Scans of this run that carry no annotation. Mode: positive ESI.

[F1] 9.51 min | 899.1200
> 899.1247,100
> 87.0432,50
> 878.5895,32
> 879.1004,28
> 897.1519,28
> 896.6453,27
> 879.6003,16
> 841.9156,13
> 841.5921,11
> 291.2149,10
> 895.5934,10
> 117.0899,9
> 880.1175,9
> 101.0935,8
> 175.1311,8
> 545.3787,7
> 896.7031,6
> 855.5875,6
> 815.0395,6
> 341.1942,6
> 475.2934,5
> 157.1190,5
> 894.6069,5
> 200.1167,5
> 896.8341,5
> 850.0703,5
> 573.3585,5
> 591.3751,5
> 842.5931,5
> 331.2198,5
> 203.1262,5
> 261.1684,5
> 526.3875,5

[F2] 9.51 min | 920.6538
> 117.0901,100
> 175.1319,97
> 917.1205,96
> 916.6241,65
> 273.1842,52
> 917.6277,51
> 215.1472,47
> 244.1649,46
> 302.2084,45
> 186.1237,39
> 115.0733,36
> 505.3353,36
> 621.4164,35
> 389.2527,35
> 737.4991,35
> 157.1224,34
> 99.0791,34
> 795.5408,33
> 563.3729,32
> 789.9905,32
> 918.1365,31
> 101.0946,30
> 87.0418,28
> 677.9764,27
> 679.4598,27
> 331.2231,27
> 853.5784,25
> 291.2185,24
> 233.1694,24
> 564.3740,21
> 360.7548,20
> 918.6359,19
> 360.2506,18
> 911.6358,18
> 893.6044,18
> 796.5387,17

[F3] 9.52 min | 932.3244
> 932.3243,100
> 929.8487,20
> 929.3454,18
> 930.8205,15
> 930.3504,10
> 563.4863,3
> 928.8331,3
> 795.6914,3
> 389.3248,2
> 505.4297,2
> 928.3478,2
> 679.5909,2
> 117.1149,2
> 737.6432,2
> 621.5520,2
> 175.1686,1
> 233.2159,1
> 447.3782,1
> 680.5871,1
> 115.0951,1
> 796.7023,1
> 853.7591,1
> 101.1152,1
> 302.2666,1
> 244.2097,1
> 561.4695,1
> 911.7944,1
> 921.3473,1
> 738.6438,1
> 99.0976,1
> 331.2781,1
> 622.5350,1
> 291.2732,1
> 564.4901,1
> 929.5915,1
> 930.6458,1

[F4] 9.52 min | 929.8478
> 929.8461,100
> 117.1130,30
> 679.5854,26
> 928.3445,26
> 737.6442,24
> 563.4812,23
> 795.6987,22
> 447.3749,20
> 926.8675,17
> 621.5389,17
> 927.3637,16
> 911.8030,15
> 233.2157,13
> 389.3224,11
> 853.7481,11
> 331.2682,10
> 175.1657,10
> 738.6453,8
> 505.4270,8
> 793.6992,8
> 927.8667,8
> 796.6841,8
> 920.8295,8
> 244.2125,7
> 273.2413,7
> 912.7870,7
> 313.2550,6
> 561.4656,6
> 156.1221,6
> 506.4330,6
> 661.5729,6
> 925.7710,6
> 677.5726,6
> 87.0618,6
> 387.3051,6
> 764.3392,6

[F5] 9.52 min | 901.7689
> 901.7719,100
> 899.2938,27
> 899.7906,27
> 87.0592,20
> 879.2610,8
> 878.7640,6
> 879.7667,5
> 175.1639,3
> 203.1646,3
> 117.1093,2
> 417.3265,2
> 898.3123,2
> 897.8046,2
> 99.0980,2
> 899.4449,2
> 849.7287,2
> 81.0478,2
> 475.3778,2
> 429.3598,2
> 898.8552,2
> 900.1392,2
> 357.2609,2
> 707.5934,2
> 899.3870,2
> 850.2367,2
> 115.0950,2
> 900.0739,2
> 899.1110,2
> 145.1121,1
> 880.2581,1
> 200.1582,1
> 233.2208,1
> 592.4826,1
> 261.2183,1
> 287.2433,1
> 563.4912,1

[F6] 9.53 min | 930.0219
> 930.0229,100
> 679.7165,14
> 117.1341,11
> 621.6531,11
> 175.1988,10
> 563.5908,9
> 927.5539,9
> 795.8433,9
> 447.4630,9
> 737.7866,8
> 928.0452,8
> 87.0759,7
> 928.5100,7
> 927.0436,6
> 505.5287,6
> 853.9044,6
> 927.9979,5
> 389.4000,4
> 448.4682,4
> 99.1185,4
> 854.9169,4
> 911.9700,4
> 564.6006,4
> 738.7892,4
> 912.9795,4
> 503.5094,3
> 796.8479,3
> 302.3162,3
> 273.2943,3
> 921.5010,3
> 622.6572,3
> 680.7274,3
> 233.2595,3
> 115.1184,3
> 291.3307,3
> 360.3880,3

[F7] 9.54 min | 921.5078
> 117.1342,100
> 917.4717,89
> 175.1985,57
> 917.9747,57
> 244.2591,53
> 273.2918,52
> 737.7822,46
> 331.3534,39
> 679.7188,39
> 233.2623,39
> 302.3217,37
> 99.1165,37
> 563.5912,37
> 101.1330,36
> 795.8427,33
> 505.5333,32
> 215.2261,31
> 447.4628,29
> 621.6622,28
> 916.9700,28
> 157.1820,28
> 186.1951,26
> 159.1990,24
> 115.1176,23
> 918.4733,23
> 680.7178,23
> 738.7926,21
> 273.7929,21
> 389.4051,20
> 854.9102,20
> 796.8444,19
> 302.8255,19
> 853.9065,19
> 313.3180,19
> 87.0736,18
> 793.8273,17

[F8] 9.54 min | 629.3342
> 629.3341,100
> 625.7407,17
> 317.2953,11
> 626.7432,11
> 117.1321,6
> 81.0605,6
> 627.7320,5
> 447.4704,5
> 186.1938,4
> 438.4652,4
> 233.2625,4
> 305.9861,4
> 273.2894,4
> 496.5222,4
> 244.2632,3
> 380.3832,3
> 331.3311,3
> 525.5510,3
> 247.9231,3
> 371.3908,3
> 627.6738,3
> 157.1628,3
> 175.1983,3
> 267.2803,3
> 627.3535,3
> 505.5273,3
> 621.6525,3
> 389.4028,2
> 563.5853,2
> 625.6808,2
> 99.1191,2

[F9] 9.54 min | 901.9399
> 901.9429,100
> 899.9659,35
> 899.4621,24
> 87.0758,15
> 879.4301,8
> 878.9225,7
> 417.4040,4
> 897.9877,4
> 879.9437,3
> 898.9852,3
> 203.2064,3
> 842.2289,3
> 842.5655,2
> 591.5898,2
> 273.3003,2
> 233.2665,2
> 899.0792,2
> 81.0603,2
> 820.8787,2
> 99.1165,2
> 475.4751,2
> 899.6095,2
> 849.8986,1
> 533.5499,1
> 649.6450,1
> 899.7430,1
> 856.4276,1
> 879.8713,1
> 897.9271,1
> 898.4966,1
> 157.1801,1
> 558.6923,1
> 117.1348,1
> 359.3396,1
> 575.6268,1
> 185.1823,1

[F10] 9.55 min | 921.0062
> 117.1344,100
> 917.4668,92
> 175.1993,87
> 244.2582,86
> 273.2906,83
> 916.9681,82
> 233.2642,80
> 302.3238,63
> 917.9786,60
> 186.1950,53
> 215.2275,47
> 331.3535,46
> 101.1337,42
> 795.8458,37
> 360.3863,35
> 505.5303,34
> 737.7820,34
> 621.6512,33
> 115.1179,33
> 679.7168,32
> 447.4700,30
> 87.0755,30
> 99.1168,29
> 389.4133,27
> 563.5930,27
> 918.4775,26
> 389.4003,25
> 853.9106,23
> 911.9725,22
> 159.1980,21
> 680.7238,21
> 273.7930,20
> 920.9966,20
> 854.9109,19
> 738.7910,18
> 206.2181,18

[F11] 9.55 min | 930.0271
> 930.0250,100
> 737.7814,24
> 679.7147,23
> 563.5900,21
> 621.6524,21
> 795.8478,20
> 117.1345,18
> 505.5282,17
> 447.4605,17
> 927.0391,14
> 853.9094,11
> 389.4024,11
> 99.1176,10
> 738.7787,10
> 911.9717,9
> 87.0737,9
> 928.5193,9
> 927.5412,8
> 175.1956,8
> 157.1785,8
> 622.6595,8
> 302.3223,7
> 291.3279,7
> 928.0396,7
> 233.2621,7
> 448.4639,6
> 796.8547,6
> 928.0129,6
> 619.6409,5
> 273.2870,5
> 912.9785,5
> 429.4397,5
> 680.7209,5
> 921.0032,5
> 854.9057,5
> 313.3187,5

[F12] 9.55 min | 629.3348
> 629.3340,100
> 317.2906,17
> 625.7421,13
> 626.7435,12
> 81.0615,7
> 117.1358,6
> 186.1935,6
> 627.6901,6
> 627.7476,6
> 447.4606,6
> 409.4185,5
> 621.6484,5
> 215.2278,4
> 157.1801,4
> 247.9237,4
> 389.3964,4
> 318.2972,3
> 248.2601,3
> 267.2817,3
> 175.1986,3
> 467.4869,3
> 99.1155,3
> 563.5882,3
> 233.2630,3
> 497.0201,2
> 325.3413,2
> 115.1201,2
> 626.6859,2
> 157.1604,2
> 555.0859,2
> 347.3522,2
> 438.4513,2

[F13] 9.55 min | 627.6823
> 625.7399,100
> 317.2924,57
> 117.1347,26
> 621.6561,25
> 447.4581,20
> 267.2759,16
> 215.2291,16
> 389.3949,14
> 505.5255,13
> 302.3276,13
> 438.4551,12
> 325.3397,12
> 627.6839,12
> 247.9201,11
> 248.2600,11
> 81.0611,10
> 175.1988,9
> 409.4234,9
> 467.9894,8
> 186.1950,8
> 563.5912,8
> 345.3347,8
> 228.9040,8
> 380.3873,7
> 313.3202,7
> 318.2984,7
> 244.2539,7
> 624.6912,7
> 619.6516,6
> 448.4668,6
> 467.4902,6

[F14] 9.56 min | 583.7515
> 581.7053,100
> 523.6169,39
> 135.1661,35
> 529.7049,34
> 81.1006,31
> 159.1765,26
> 199.2447,26
> 213.2655,23
> 83.1170,22
> 167.2088,22
> 115.1157,21
> 299.3682,20
> 87.0728,19
> 121.1455,19
> 303.3050,18
> 547.7133,18
> 224.1608,17
> 570.5296,17
> 96.1217,16
> 113.1385,16
> 109.0823,15
> 111.1217,14
> 283.2414,14
> 580.6980,14
> 133.1353,13
> 163.2101,13
> 171.1770,13

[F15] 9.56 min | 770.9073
> 590.7734,100
> 752.8892,100
> 753.8918,66
> 591.7809,31
> 572.7565,25
> 754.8978,16
> 592.7830,15
> 87.0766,14
> 767.8348,11
> 574.7695,11
> 573.7618,11
> 770.9014,10
> 767.8947,9
> 485.4678,9
> 752.8059,8
> 768.8856,7
> 560.7529,7
> 768.8395,7
> 166.1917,6
> 175.1967,5
> 101.1342,5
> 121.1486,5
> 117.1341,5
> 157.1826,5
> 233.2630,4
> 590.6738,4
> 427.4514,4
> 122.1437,4
> 487.4801,4
> 99.1165,4
> 331.3510,4
> 608.7928,4
> 81.1002,3
> 159.1973,3
> 561.7526,3
> 108.9687,3

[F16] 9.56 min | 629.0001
> 628.9999,100
> 625.7390,23
> 317.2928,19
> 626.7408,15
> 621.6578,7
> 117.1347,6
> 447.4598,6
> 81.0606,5
> 371.3822,5
> 318.2949,5
> 467.4831,4
> 505.5268,4
> 267.2828,4
> 247.9216,4
> 389.3900,4
> 438.4488,4
> 563.5945,3
> 186.1918,3
> 305.9897,3
> 215.2293,3
> 622.6559,3
> 380.3869,3
> 175.1973,3
> 319.3026,3
> 345.3377,2
> 228.9071,2
> 344.6986,2
> 115.1164,2

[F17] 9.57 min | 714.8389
> 414.4576,100
> 415.4602,28
> 339.3969,13
> 201.2411,8
> 215.2631,7
> 340.4010,6
> 711.8143,6
> 158.1407,5
> 321.3775,5
> 416.4633,5
> 229.2453,4
> 161.1917,4
> 76.0680,4
> 229.2844,3
> 341.4059,3
> 159.1750,3
> 149.1913,3
> 211.2317,3
> 697.8270,3
> 712.8069,3
> 429.4219,3
> 119.1292,3
> 175.2163,3
> 203.2206,2
> 432.4834,2
> 199.2249,2
> 243.2694,2
> 292.3020,2
> 173.2017,2
> 227.2633,2
> 135.1664,2
> 213.2423,2
> 433.4798,2

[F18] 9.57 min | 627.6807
> 625.7356,100
> 317.2917,43
> 117.1347,16
> 186.1922,14
> 267.2787,13
> 627.6897,13
> 228.9061,12
> 621.6584,11
> 244.2585,11
> 389.3952,11
> 247.9283,8
> 625.6451,8
> 325.3407,8
> 409.4206,7
> 563.5897,7
> 305.9937,7
> 564.6001,7
> 248.2520,7
> 505.5327,7
> 286.9689,7
> 295.3073,6
> 99.1168,6
> 380.3959,6
> 448.4638,6
> 351.3570,6
> 175.2010,5
> 302.3275,5
> 233.2607,5
> 369.3761,5
> 273.2956,5
> 496.5171,5

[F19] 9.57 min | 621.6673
> 409.4266,100
> 117.1358,89
> 619.6013,86
> 186.1928,75
> 267.2763,73
> 247.9261,73
> 505.5270,70
> 81.0596,67
> 619.6735,66
> 227.2881,65
> 621.6591,65
> 389.3966,61
> 215.2271,55
> 302.3272,52
> 618.7106,51
> 447.4637,51
> 248.2595,48
> 496.5194,46
> 175.1986,45
> 467.9916,43
> 380.3904,40
> 438.4571,39
> 286.9652,37
> 233.2635,37
> 99.1180,36
> 295.3051,36
> 467.4906,36
> 438.9471,34
> 563.6053,34
> 305.9861,33
> 244.2585,33
> 228.9052,33
> 526.0478,32
> 351.3572,32
> 166.1890,32
> 594.4958,31

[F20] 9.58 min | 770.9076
> 752.8915,100
> 590.7726,67
> 753.8970,38
> 572.7568,31
> 591.7805,29
> 573.7679,12
> 754.9001,11
> 574.7685,9
> 767.8750,9
> 117.1337,8
> 608.7952,6
> 560.7598,6
> 592.7849,5
> 99.1172,4
> 87.0785,4
> 768.8354,4
> 233.2605,4
> 485.4799,4
> 609.7937,4
> 755.9052,4
> 108.1282,3
> 115.1178,3
> 137.1625,3
> 203.2040,3
> 487.4819,3
> 752.8046,3
> 291.3258,3
> 101.1340,3
> 575.7822,3
> 157.1817,3
> 561.7551,2
> 121.1452,2

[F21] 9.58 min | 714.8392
> 414.4574,100
> 415.4584,26
> 339.3992,13
> 321.3787,7
> 229.2487,6
> 215.2609,6
> 158.1403,4
> 211.2302,4
> 416.4636,4
> 161.1949,4
> 225.2485,3
> 243.3045,3
> 697.8288,3
> 135.1666,3
> 711.8010,3
> 696.8165,3
> 177.1958,3
> 340.4006,3
> 332.3474,3
> 147.1721,3
> 117.1329,2
> 243.2648,2
> 217.2406,2
> 252.2537,2
> 175.2113,2
> 76.0663,2
> 250.2362,2
> 201.2379,2
> 163.2091,2

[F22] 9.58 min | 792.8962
> 792.8975,100
> 789.8554,6
> 87.0766,4
> 175.1997,3
> 788.8522,3
> 137.1597,3
> 101.1074,2
> 790.8609,2
> 790.3646,2
> 157.1842,2
> 233.2640,2
> 249.2105,2
> 117.1335,1
> 234.2690,1
> 482.4890,1
> 123.1252,1
> 521.5481,1
> 621.6491,1
> 81.0597,1
> 293.3088,1
> 789.3482,1
> 318.6890,1
> 259.9510,1
> 317.3374,1
> 747.7784,1
> 350.6918,1
> 450.4721,1
> 479.2157,1
> 359.2121,1
> 789.7577,1
> 115.1249,1
> 255.2619,1
> 291.3306,1
> 470.7482,1
> 772.4410,1
> 487.5089,1

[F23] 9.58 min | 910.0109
> 233.2622,100
> 117.1356,58
> 175.1987,57
> 204.2295,46
> 262.2952,42
> 291.3269,41
> 108.1255,29
> 101.1337,25
> 99.1167,24
> 115.1184,24
> 87.0749,21
> 159.1965,18
> 349.3900,16
> 157.1816,14
> 176.2080,13
> 407.4582,13
> 657.7302,11
> 320.3673,10
> 195.2154,10
> 166.1929,9
> 289.3150,8
> 597.6457,8
> 215.2377,8
> 358.3971,8
> 906.9811,8
> 233.7674,7
> 908.0096,7
> 425.4693,7
> 234.2633,7
> 146.1690,7
> 262.7957,7
> 483.5274,7
> 287.2961,7
> 773.8633,7
> 137.1584,6
> 173.1852,6

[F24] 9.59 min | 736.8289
> 736.8290,100
> 733.8152,8
> 101.1082,7
> 454.4635,5
> 734.8367,4
> 427.4095,3
> 99.1141,3
> 117.1335,3
> 371.3801,3
> 734.2702,3
> 340.4019,3
> 247.9283,3
> 733.7678,3
> 689.7068,3
> 516.5544,3
> 550.7658,2
> 718.6985,2
> 631.6481,2
> 733.6754,2
> 87.0726,2
> 185.1841,2
> 187.2141,2
> 436.3517,2
> 718.7974,2
> 415.4592,2
> 469.1865,2
> 224.2198,2
> 453.4781,2
> 455.4302,2
> 733.8853,2
> 141.0128,2
> 185.2120,2
> 339.3972,2
> 457.4535,2
> 381.3104,2
> 732.8475,2

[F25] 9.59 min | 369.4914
> 161.1931,100
> 147.1716,78
> 135.1682,55
> 175.2160,47
> 123.1626,39
> 215.2639,39
> 367.2792,35
> 95.1207,33
> 149.1906,33
> 109.1414,30
> 229.2816,27
> 187.2230,25
> 121.1477,25
> 189.2339,23
> 148.1759,21
> 105.1093,21
> 133.1505,18
> 93.1053,18
> 81.1004,17
> 119.1311,16
> 203.2565,15
> 162.1968,13
> 163.2062,12
> 159.1727,11
> 217.2739,11
> 202.2407,10
> 201.2379,10
> 243.3055,10
> 355.2078,10
> 367.3286,9
> 83.1165,8
> 243.2914,8
> 279.1626,8
> 85.1216,8
> 134.1575,7
> 96.1159,7

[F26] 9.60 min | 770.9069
> 752.8900,100
> 590.7748,95
> 753.8970,55
> 572.7579,51
> 591.7773,44
> 117.1356,27
> 573.7679,22
> 87.0754,20
> 767.8985,16
> 560.7526,15
> 592.7830,15
> 175.1962,14
> 487.5049,13
> 485.4780,13
> 115.1150,12
> 754.8922,12
> 769.1453,11
> 561.7621,10
> 768.8479,10
> 574.7849,10
> 291.3377,10
> 767.8389,10
> 253.9344,8
> 768.9107,7
> 752.8066,7
> 486.4763,7
> 752.6730,7
> 414.7910,6
> 572.6536,6
> 160.9264,6
> 244.7645,6
> 133.1505,6
> 200.1979,5
> 203.2071,5

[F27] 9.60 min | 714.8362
> 414.4582,100
> 714.8321,37
> 415.4611,32
> 339.3985,15
> 711.7798,8
> 161.1935,7
> 215.2605,6
> 211.2262,6
> 322.3823,5
> 187.2188,5
> 177.1902,5
> 203.2146,5
> 229.2439,5
> 215.2235,4
> 233.2621,4
> 238.2390,4
> 175.1932,4
> 711.8608,4
> 224.2159,4
> 416.4688,4
> 321.3795,4
> 252.2527,3
> 149.1907,3
> 414.3936,3
> 432.4750,3
> 133.1516,3
> 427.4007,3
> 121.1472,3
> 205.2384,3
> 712.8148,3
> 340.3943,3
> 712.9217,2
> 87.0727,2
> 145.1558,2
> 239.2702,2
> 250.2337,2

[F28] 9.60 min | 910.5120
> 233.2631,100
> 175.1974,93
> 117.1343,54
> 291.3248,46
> 87.0754,45
> 262.2973,44
> 101.1332,34
> 108.1248,34
> 157.1811,34
> 204.2314,33
> 115.1185,29
> 349.3908,28
> 99.1173,28
> 137.1585,21
> 166.1899,16
> 407.4538,15
> 320.3679,15
> 233.7633,13
> 291.8295,12
> 234.2666,12
> 367.4074,11
> 195.2199,10
> 300.3393,10
> 329.3716,10
> 657.7289,10
> 658.7352,10
> 251.2788,9
> 715.7702,8
> 159.1940,8
> 350.4045,8
> 217.2608,8
> 262.7946,8
> 118.1393,8
> 349.8952,8
> 224.7568,7
> 907.9817,7

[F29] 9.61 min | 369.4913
> 161.1926,100
> 367.2813,100
> 147.1741,87
> 175.2153,48
> 109.1415,42
> 189.2346,42
> 229.2829,41
> 119.1327,36
> 123.1620,32
> 135.1701,31
> 243.3028,30
> 203.2504,28
> 81.0990,25
> 201.2402,24
> 83.1152,22
> 148.1746,21
> 121.1415,20
> 149.1853,20
> 163.2081,15
> 217.2706,13
> 117.1169,13
> 129.1186,13
> 216.2610,12
> 105.1109,12
> 173.1960,10
> 85.1224,9
> 133.1507,9
> 162.1930,9
> 79.0873,9
> 95.1185,9
> 231.2270,8

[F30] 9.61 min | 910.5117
> 117.1346,100
> 175.1990,89
> 233.2643,80
> 291.3270,55
> 204.2322,48
> 108.1264,38
> 157.1830,37
> 99.1167,37
> 262.2972,37
> 115.1180,33
> 101.1338,27
> 87.0752,26
> 159.1961,26
> 320.3616,22
> 166.1915,17
> 349.3904,16
> 541.6104,15
> 234.2650,13
> 358.3917,13
> 465.5218,12
> 273.3091,11
> 263.3011,11
> 233.7645,10
> 378.4307,10
> 592.6714,10
> 599.6614,10
> 715.7987,9
> 215.2444,9
> 292.3240,9
> 329.3690,9
> 657.7273,9
> 483.5308,9
> 908.0403,9
> 271.3068,9
> 737.8093,9
> 907.9800,8

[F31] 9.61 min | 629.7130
> 317.2905,100
> 629.7054,99
> 626.7485,36
> 627.7432,29
> 318.2969,22
> 627.7028,17
> 625.7408,14
> 267.2729,13
> 345.3337,13
> 117.1331,12
> 505.5272,11
> 81.0606,11
> 215.2272,11
> 87.0748,10
> 286.9666,10
> 247.9247,9
> 409.4196,9
> 305.9847,8
> 621.6526,8
> 628.0187,8
> 347.3453,8
> 346.3413,7
> 622.6526,7
> 447.4643,7
> 626.6729,7
> 389.3977,7
> 555.6551,6
> 371.3829,6
> 342.3408,6
> 438.4514,6

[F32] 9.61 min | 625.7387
> 625.7383,100
> 317.2913,28
> 438.4593,12
> 447.4604,12
> 305.9875,11
> 295.2995,7
> 389.3949,7
> 438.9576,6
> 621.6718,6
> 409.4240,6
> 513.4521,5
> 247.9249,5
> 409.9260,5
> 267.2798,5
> 215.2178,5
> 99.1166,5
> 313.3156,4
> 345.3343,4
> 273.2874,4
> 505.5203,4
> 564.6037,4
> 506.5325,4
> 216.2336,4
> 286.9652,4
> 342.8524,4
> 380.3920,4
> 467.9895,4
> 209.2129,3
> 467.3977,3

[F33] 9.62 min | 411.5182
> 135.1671,100
> 175.1779,96
> 83.1196,79
> 109.1410,73
> 177.2308,72
> 149.1532,69
> 121.1078,68
> 199.2235,54
> 343.3667,40
> 121.1488,38
> 272.1641,38
> 393.3352,38
> 121.1308,37
> 107.1233,36
> 147.1737,36
> 186.2142,36
> 215.2356,36
> 163.1709,35
> 203.2595,35
> 406.7366,35
> 409.4305,35
> 83.0802,33
> 123.1600,33
> 339.2570,33
> 97.0978,32
> 119.1255,32
> 137.1499,32
> 383.2496,32
> 83.1023,31
> 123.1178,31
> 158.0923,31
> 192.2395,31

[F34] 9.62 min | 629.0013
> 629.0012,100
> 625.7395,54
> 626.7448,31
> 317.2926,18
> 318.3004,8
> 621.6517,8
> 447.4593,6
> 267.2859,6
> 305.9885,5
> 438.4613,5
> 505.5316,5
> 99.1165,4
> 306.3272,4
> 248.2560,4
> 467.4802,4
> 389.4002,4
> 380.3850,3
> 626.6650,3
> 409.4220,3
> 563.5886,3
> 157.1807,3
> 244.2577,3
> 347.3505,3
> 273.2928,3
> 429.4459,3
> 215.2259,3
> 371.3904,3
> 175.2035,3
> 622.6593,3
> 625.6315,3

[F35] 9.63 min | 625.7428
> 625.7382,100
> 317.2897,13
> 117.1344,9
> 81.0608,8
> 247.9249,7
> 447.4634,7
> 325.6811,6
> 267.2776,6
> 175.1973,5
> 186.1941,5
> 438.4580,5
> 621.6541,5
> 622.6600,4
> 623.6854,4
> 555.0903,4
> 505.5257,4
> 157.1794,4
> 87.0757,4
> 342.3489,4
> 244.2640,4
> 503.5137,4
> 467.9969,4
> 621.9998,4
> 248.2652,4
> 331.3395,4
> 429.4545,3
> 345.3433,3
> 371.3849,3
> 563.5884,3
> 497.0218,3
> 305.9909,3
> 389.4036,3
> 506.5275,3
> 313.3103,3
> 409.9269,3
> 228.8992,3

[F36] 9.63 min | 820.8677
> 820.8643,100
> 818.3863,40
> 818.8929,33
> 157.1812,17
> 99.1169,16
> 764.8200,15
> 117.1339,13
> 798.3608,13
> 175.1979,12
> 816.8730,11
> 817.9043,11
> 206.2161,10
> 204.2335,10
> 215.2460,9
> 651.7446,9
> 313.3118,9
> 798.8581,7
> 797.8474,7
> 101.1099,7
> 817.9488,6
> 818.8134,6
> 817.8480,6
> 816.9330,5
> 264.2781,5
> 346.7296,5
> 765.4874,5
> 204.2023,5
> 169.1661,4
> 115.1203,4
> 765.1415,4
> 816.3922,4
> 626.8505,4
> 764.4829,4
> 294.3221,4
> 322.3401,4
> 499.5160,3

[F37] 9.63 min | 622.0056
> 619.5952,100
> 227.2872,92
> 247.9208,84
> 267.2802,67
> 619.6787,56
> 99.1167,47
> 186.1942,47
> 409.4215,45
> 563.5912,45
> 447.4634,44
> 215.2252,40
> 505.5273,37
> 233.2580,36
> 389.3948,36
> 438.4606,34
> 302.3220,34
> 273.2935,31
> 467.4876,28
> 175.1963,28
> 244.2589,26
> 398.4348,26
> 331.3327,25
> 438.9517,25
> 618.7151,25
> 101.1329,24
> 619.3197,23
> 351.3552,23
> 81.0594,22
> 227.2625,22
> 117.1337,22
> 157.1672,22
> 371.3772,22
> 496.5160,22
> 467.9882,20
> 513.4537,20
> 380.3906,20

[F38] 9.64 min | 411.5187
> 175.1771,100
> 161.1547,97
> 149.1881,79
> 162.1605,72
> 163.1721,70
> 81.0983,52
> 95.1184,44
> 83.1135,38
> 185.1985,35
> 159.1788,34
> 109.1446,33
> 175.2141,33
> 157.1587,33
> 173.1978,31
> 170.1566,30
> 227.2727,30
> 105.1162,28
> 163.2078,27
> 275.3389,25
> 243.7290,24
> 409.3569,24
> 149.1528,24
> 378.4171,24
> 245.1326,23
> 377.4032,22
> 93.1020,22
> 239.2731,22
> 158.0420,21
> 313.3694,21
> 330.9279,21
> 178.2309,20
> 218.2437,20
> 395.4482,20
> 133.1189,19
> 159.1318,19
> 229.2461,19

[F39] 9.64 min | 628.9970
> 629.0012,100
> 625.7382,61
> 626.7440,40
> 247.9273,7
> 621.6588,6
> 505.5269,5
> 626.6753,5
> 317.2910,4
> 286.9678,4
> 267.2798,4
> 325.3483,4
> 117.1347,3
> 380.3917,3
> 447.4634,3
> 81.0603,3
> 273.2877,3
> 389.3916,3
> 438.4530,3
> 215.2261,3
> 345.3296,3
> 347.3524,2
> 99.1173,2
> 563.5872,2
> 175.1995,2
> 186.1950,2
> 248.2604,2
> 487.5076,2

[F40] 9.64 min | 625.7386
> 625.7404,100
> 247.9222,10
> 81.0604,7
> 389.3994,6
> 447.4568,6
> 621.6550,4
> 186.1936,4
> 505.5236,4
> 623.6945,4
> 273.2925,4
> 117.1338,4
> 175.2002,4
> 244.2627,4
> 215.2249,4
> 344.6931,3
> 325.3412,3
> 101.1344,3
> 157.1623,3
> 255.2531,3
> 325.6750,3
> 563.5721,3
> 99.1171,3
> 409.4022,3
> 380.3940,2
> 228.9038,2
> 313.3174,2
> 233.2607,2
> 622.0001,2
> 339.3235,2
> 438.4458,2
> 438.9553,2
> 526.0497,2
> 351.8634,2
> 496.5177,2

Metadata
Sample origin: Homo sapiens
Instrument: maXis
Run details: material: feces
Project: Danone fermentation study
Tags: fecal, fermentation, fermented foods
Repository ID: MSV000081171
